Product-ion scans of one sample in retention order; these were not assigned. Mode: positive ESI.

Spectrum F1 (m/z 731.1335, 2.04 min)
dominant [above 30% of base peak] | 403.0546 385.0438 237.0280 219.0176
intermediate [5-30%] | 547.0951 537.0543 371.0288 363.0588 353.0181 337.0237 201.0079
minor [below 5%] | 699.1079

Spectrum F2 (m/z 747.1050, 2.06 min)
dominant [above 30% of base peak] | 401.0161 368.9903
intermediate [5-30%] | 400.0091 379.0323 340.9962 334.9840 302.9579 234.9902
minor [below 5%] | 266.9587

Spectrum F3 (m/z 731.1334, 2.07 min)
dominant [above 30% of base peak] | 403.0547 385.0439 353.0179 237.0280 219.0177
intermediate [5-30%] | 699.1024 537.0556 371.0287 363.0606 337.0232
minor [below 5%] | 547.0946 201.0076

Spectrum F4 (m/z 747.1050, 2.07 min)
dominant [above 30% of base peak] | 401.0161 368.9905
intermediate [5-30%] | 400.0104 379.0346 334.9843 302.9579 277.0007 234.9902

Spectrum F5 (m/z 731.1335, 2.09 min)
dominant [above 30% of base peak] | 403.0547 385.0439 237.0282 219.0177
intermediate [5-30%] | 699.1086 537.0552 371.0287 363.0597 353.0175 337.0230
minor [below 5%] | 547.0986 201.0068

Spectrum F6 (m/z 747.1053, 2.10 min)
dominant [above 30% of base peak] | 401.0159 368.9901
intermediate [5-30%] | 400.0092 379.0309 334.9847 302.9577 234.9902
minor [below 5%] | 277.0008

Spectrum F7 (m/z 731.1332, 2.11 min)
dominant [above 30% of base peak] | 403.0546 385.0437 353.0176 237.0280 219.0176
intermediate [5-30%] | 537.0555 371.0282 363.0596 337.0232 201.0071
minor [below 5%] | 699.1110 547.0982

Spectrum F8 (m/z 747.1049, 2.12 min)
dominant [above 30% of base peak] | 401.0161 368.9900
intermediate [5-30%] | 400.0072 379.0309 334.9834 266.9594 234.9902
minor [below 5%] | 302.9578 277.0005

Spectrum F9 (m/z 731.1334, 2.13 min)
dominant [above 30% of base peak] | 403.0546 385.0438 353.0175 237.0281 219.0176
intermediate [5-30%] | 699.1046 547.0983 537.0560 371.0286 363.0591 337.0229 201.0068

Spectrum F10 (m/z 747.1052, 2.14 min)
dominant [above 30% of base peak] | 401.0159 368.9903
intermediate [5-30%] | 400.0089 379.0333 277.0007 234.9907
minor [below 5%] | 401.0694 334.9861 302.9598 298.9845

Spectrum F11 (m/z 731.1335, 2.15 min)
dominant [above 30% of base peak] | 403.0546 385.0435 353.0180 237.0280 219.0176
intermediate [5-30%] | 537.0562 371.0277 363.0609 337.0234
minor [below 5%] | 699.1049 547.0999 302.0295 201.0074

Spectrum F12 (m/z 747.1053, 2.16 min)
dominant [above 30% of base peak] | 401.0159 368.9903
intermediate [5-30%] | 703.6638 691.7906 413.1707 400.0086 379.0321 266.8499 234.9897
minor [below 5%] | 214.1283 202.8485 139.1103 111.9661

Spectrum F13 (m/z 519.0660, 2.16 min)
dominant [above 30% of base peak] | 403.0551 385.0453 299.0621 237.0280 219.0177
intermediate [5-30%] | 519.0630 501.0544 482.4230 443.3976 439.7677 415.0395 353.0177 344.9729 337.0226 335.0267 317.0182 301.0216 201.0073 189.0058 167.0551 149.0442 127.1075 91.0580 82.9253
minor [below 5%] | 151.8505

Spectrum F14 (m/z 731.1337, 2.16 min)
dominant [above 30% of base peak] | 403.0554 385.0440 237.0279 219.0177
intermediate [5-30%] | 558.3699 537.0588 371.0321 353.0176 273.0288 82.9287
minor [below 5%] | 579.5419 272.1354 259.8356 155.0163

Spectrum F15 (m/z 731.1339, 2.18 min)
dominant [above 30% of base peak] | 403.0546 385.0431 237.0273 219.0173
intermediate [5-30%] | 537.0581 457.0599 422.8368 363.0591 353.0181 337.0239 241.8318 107.8646 82.9327 58.0848 56.9734

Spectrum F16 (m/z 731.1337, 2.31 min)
dominant [above 30% of base peak] | 403.0547 385.0435 237.0281 219.0174
intermediate [5-30%] | 537.0544 371.0276 363.0597 353.0184 337.0230
minor [below 5%] | 699.1097 547.0983 259.0123

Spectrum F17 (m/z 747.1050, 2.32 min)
dominant [above 30% of base peak] | 401.0156 368.9901
intermediate [5-30%] | 403.0195 400.0097 379.0320 370.9930 302.9597 234.9897
minor [below 5%] | 352.9980 322.9854 301.0027 298.9831 258.0829 187.2168

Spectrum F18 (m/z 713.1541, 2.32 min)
dominant [above 30% of base peak] | 369.0788 367.0633
intermediate [5-30%] | 403.0546 185.0442 153.0186
minor [below 5%] | 404.0584 366.0671

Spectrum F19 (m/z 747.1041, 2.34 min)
dominant [above 30% of base peak] | 401.0157 368.9904
intermediate [5-30%] | 400.0073 379.0325 334.9865 302.9590 277.0008 234.9902
minor [below 5%] | 340.9972

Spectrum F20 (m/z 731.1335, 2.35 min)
dominant [above 30% of base peak] | 403.0548 385.0440 353.0181 237.0282 219.0174
intermediate [5-30%] | 537.0541 371.0287 363.0598 337.0237 201.0076
minor [below 5%] | 699.1074 403.0016

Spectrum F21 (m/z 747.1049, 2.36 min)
dominant [above 30% of base peak] | 401.0159 368.9901
intermediate [5-30%] | 400.0095 379.0319 334.9846 266.9592 234.9895
minor [below 5%] | 340.9950

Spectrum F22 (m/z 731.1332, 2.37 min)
dominant [above 30% of base peak] | 403.0546 385.0436 353.0174 237.0279 219.0174
intermediate [5-30%] | 699.1077 537.0554 371.0287 363.0591 337.0215 325.0226 201.0073
minor [below 5%] | 547.0962

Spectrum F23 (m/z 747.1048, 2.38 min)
dominant [above 30% of base peak] | 401.0161 368.9901
intermediate [5-30%] | 400.0105 379.0338 334.9852 234.9896

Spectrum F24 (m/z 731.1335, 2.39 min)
dominant [above 30% of base peak] | 403.0546 385.0443 237.0280 219.0177
intermediate [5-30%] | 537.0573 363.0583 353.0182 337.0225
minor [below 5%] | 699.1111 371.0281 201.0071

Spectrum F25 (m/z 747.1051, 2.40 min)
dominant [above 30% of base peak] | 401.0158 368.9902
intermediate [5-30%] | 400.0061 379.0325 334.9848 302.9584 234.9893

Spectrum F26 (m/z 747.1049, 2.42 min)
dominant [above 30% of base peak] | 401.0158 368.9903
intermediate [5-30%] | 400.0081 379.0334 334.9843 277.0006 234.9901
minor [below 5%] | 302.9580 298.9837

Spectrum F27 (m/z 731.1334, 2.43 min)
dominant [above 30% of base peak] | 403.0547 385.0437 237.0281 219.0175
intermediate [5-30%] | 537.0558 371.0291 363.0603 353.0176 337.0222 201.0066
minor [below 5%] | 547.0976 325.0231

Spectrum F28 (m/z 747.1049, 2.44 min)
dominant [above 30% of base peak] | 401.0159 368.9900
intermediate [5-30%] | 400.0103 379.0339 334.9851 234.9899
minor [below 5%] | 340.9935 302.9592

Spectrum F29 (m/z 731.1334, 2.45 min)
dominant [above 30% of base peak] | 403.0545 385.0439 353.0173 237.0280 219.0175
intermediate [5-30%] | 537.0543 371.0282 363.0594 337.0237 201.0075
minor [below 5%] | 699.1059 547.0966 325.0231

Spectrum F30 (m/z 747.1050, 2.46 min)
dominant [above 30% of base peak] | 401.0156 368.9902
intermediate [5-30%] | 400.0071 379.0324 334.9854 234.9903
minor [below 5%] | 277.0011 266.9583

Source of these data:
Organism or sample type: Rosa carolina
Mass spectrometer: Orbitrap Fusion
Material: leaf
Setting: botanical garden, adult live plants
Dataset: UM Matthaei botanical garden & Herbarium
